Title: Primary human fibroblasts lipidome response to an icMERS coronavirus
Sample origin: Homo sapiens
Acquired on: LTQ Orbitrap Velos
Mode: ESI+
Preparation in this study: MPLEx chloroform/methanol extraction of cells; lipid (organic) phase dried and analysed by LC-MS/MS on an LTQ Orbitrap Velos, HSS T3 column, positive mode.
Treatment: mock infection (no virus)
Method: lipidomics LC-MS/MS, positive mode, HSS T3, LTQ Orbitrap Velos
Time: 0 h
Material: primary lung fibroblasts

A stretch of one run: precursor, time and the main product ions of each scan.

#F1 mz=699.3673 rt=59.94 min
vs, over 70%: [682.333]
s, 30 to 70%: [323.333, 324.400, 325.356]
m, 10 to 30%: [342.025, 681.131]
w, up to 10%: [306.310, 340.102, 341.084, 679.898]

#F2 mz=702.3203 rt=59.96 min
vs, over 70%: [364.344]
m, 10 to 30%: [339.331, 390.355, 392.353, 684.726]

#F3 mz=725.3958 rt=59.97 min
vs, over 70%: [627.686]
s, 30 to 70%: [364.328, 600.644, 666.632, 681.634]
m, 10 to 30%: [365.344, 601.650, 605.722, 682.695, 707.742]

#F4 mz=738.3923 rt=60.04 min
vs, over 70%: [378.350, 614.648, 695.652]
m, 10 to 30%: [361.354, 597.720, 663.702, 679.644, 720.698]
w, up to 10%: [184.044, 640.594]

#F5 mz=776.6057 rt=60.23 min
vs, over 70%: [183.973]
m, 10 to 30%: [184.973, 392.320, 733.618]
w, up to 10%: [185.959, 385.295, 635.605, 652.722, 732.643, 758.738]

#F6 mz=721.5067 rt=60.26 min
vs, over 70%: [184.073]
s, 30 to 70%: [371.047]
m, 10 to 30%: [185.077, 580.539]
w, up to 10%: [186.078]

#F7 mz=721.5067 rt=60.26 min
vs, over 70%: [371.126, 580.665]
s, 30 to 70%: [184.043]
m, 10 to 30%: [185.042, 579.786]
w, up to 10%: [186.108, 597.791, 606.785, 663.857, 703.809]

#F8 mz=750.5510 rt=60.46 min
vs, over 70%: [184.019, 609.722]
s, 30 to 70%: [364.320, 390.364, 607.728]
m, 10 to 30%: [185.018, 392.458, 608.748, 626.693, 707.660]

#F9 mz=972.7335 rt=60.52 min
vs, over 70%: [184.073]
s, 30 to 70%: [179.929, 185.847, 330.729, 360.237, 457.227, 520.757, 552.184, 710.461, 764.612]

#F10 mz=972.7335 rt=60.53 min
vs, over 70%: [630.671, 954.855]
m, 10 to 30%: [648.692]
w, up to 10%: [612.740, 631.301, 792.784, 810.803, 891.857, 954.074, 955.707]

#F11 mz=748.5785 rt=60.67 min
vs, over 70%: [607.695]
s, 30 to 70%: [184.033]
m, 10 to 30%: [606.761]
w, up to 10%: [605.744]

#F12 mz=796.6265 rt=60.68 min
vs, over 70%: [655.702]
s, 30 to 70%: [184.051, 737.656]
m, 10 to 30%: [613.674]
w, up to 10%: [185.022, 656.331]

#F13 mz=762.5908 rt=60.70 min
vs, over 70%: [184.021]
m, 10 to 30%: [184.995]
w, up to 10%: [186.015]

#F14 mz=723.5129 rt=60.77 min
vs, over 70%: [184.073]
m, 10 to 30%: [146.982, 185.077, 186.078]
w, up to 10%: [125.000, 577.517, 598.552, 599.499, 599.553]

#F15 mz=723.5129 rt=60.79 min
vs, over 70%: [599.644]
s, 30 to 70%: [184.005]
m, 10 to 30%: [185.043, 598.684, 664.593, 678.654]
w, up to 10%: [186.058, 577.680, 625.733, 705.895]

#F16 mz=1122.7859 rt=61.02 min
vs, over 70%: [1104.848]
s, 30 to 70%: [618.702]
m, 10 to 30%: [942.813, 960.821]
w, up to 10%: [600.655, 636.761, 780.710, 797.978, 798.746, 960.162]

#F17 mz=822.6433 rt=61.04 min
vs, over 70%: [681.749]
s, 30 to 70%: [184.015, 763.692]
w, up to 10%: [184.994, 639.662]

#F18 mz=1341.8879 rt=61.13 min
vs, over 70%: [1324.011]
s, 30 to 70%: [855.797, 1120.918, 1139.471, 1180.145]
m, 10 to 30%: [587.339, 754.930, 895.019, 976.604, 1177.414]

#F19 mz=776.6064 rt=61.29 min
vs, over 70%: [184.021]
s, 30 to 70%: [392.365]
m, 10 to 30%: [184.995, 385.326, 591.683, 652.688, 733.633]
w, up to 10%: [186.012, 651.687, 758.800]

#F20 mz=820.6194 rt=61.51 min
vs, over 70%: [183.971]
s, 30 to 70%: [761.647]
m, 10 to 30%: [760.584]
w, up to 10%: [552.401, 635.760, 679.750, 777.663]

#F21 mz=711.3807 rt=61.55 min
vs, over 70%: [337.340, 564.697, 586.644]
s, 30 to 70%: [693.775, 694.589]
m, 10 to 30%: [340.011, 563.638, 565.656, 587.677, 666.724]

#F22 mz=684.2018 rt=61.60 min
vs, over 70%: [341.018, 355.071, 359.029]
s, 30 to 70%: [149.045, 221.085, 225.043, 429.089]
m, 10 to 30%: [239.095, 281.052, 285.010]

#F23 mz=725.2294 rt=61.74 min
vs, over 70%: [601.666]
s, 30 to 70%: [364.292, 600.570, 666.689]
m, 10 to 30%: [361.376, 365.326, 579.764, 627.807, 707.743]
w, up to 10%: [708.649]

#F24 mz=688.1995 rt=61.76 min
vs, over 70%: [431.161, 433.128]
s, 30 to 70%: [432.139]
m, 10 to 30%: [343.042, 357.124, 359.078, 429.173, 430.169]
w, up to 10%: [356.125, 358.103]

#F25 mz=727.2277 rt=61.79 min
vs, over 70%: [683.722]
s, 30 to 70%: [602.690, 667.709, 684.821]
m, 10 to 30%: [415.265, 580.653, 668.803, 669.825, 708.994, 709.853]

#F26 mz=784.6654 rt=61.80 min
vs, over 70%: [184.073]
m, 10 to 30%: [146.982, 579.534, 601.516, 725.507]
w, up to 10%: [264.269]

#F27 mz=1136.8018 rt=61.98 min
vs, over 70%: [1118.887]
s, 30 to 70%: [632.718]
m, 10 to 30%: [650.674, 956.802, 974.758]
w, up to 10%: [264.290, 614.792, 794.741, 812.822]

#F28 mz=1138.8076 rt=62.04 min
vs, over 70%: [1120.941]
s, 30 to 70%: [634.798]
m, 10 to 30%: [632.782, 633.781, 958.912, 976.916]
w, up to 10%: [651.809, 652.768, 796.824, 975.901]

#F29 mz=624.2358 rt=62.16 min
vs, over 70%: [221.084]
s, 30 to 70%: [149.045, 225.043, 239.095, 295.103]
m, 10 to 30%: [207.032, 281.051, 299.062, 369.122]
w, up to 10%: [355.070]

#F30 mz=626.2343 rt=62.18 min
vs, over 70%: [221.084, 225.043]
s, 30 to 70%: [149.045, 223.081, 239.095]
m, 10 to 30%: [222.085, 227.039, 281.051, 295.103, 297.101]
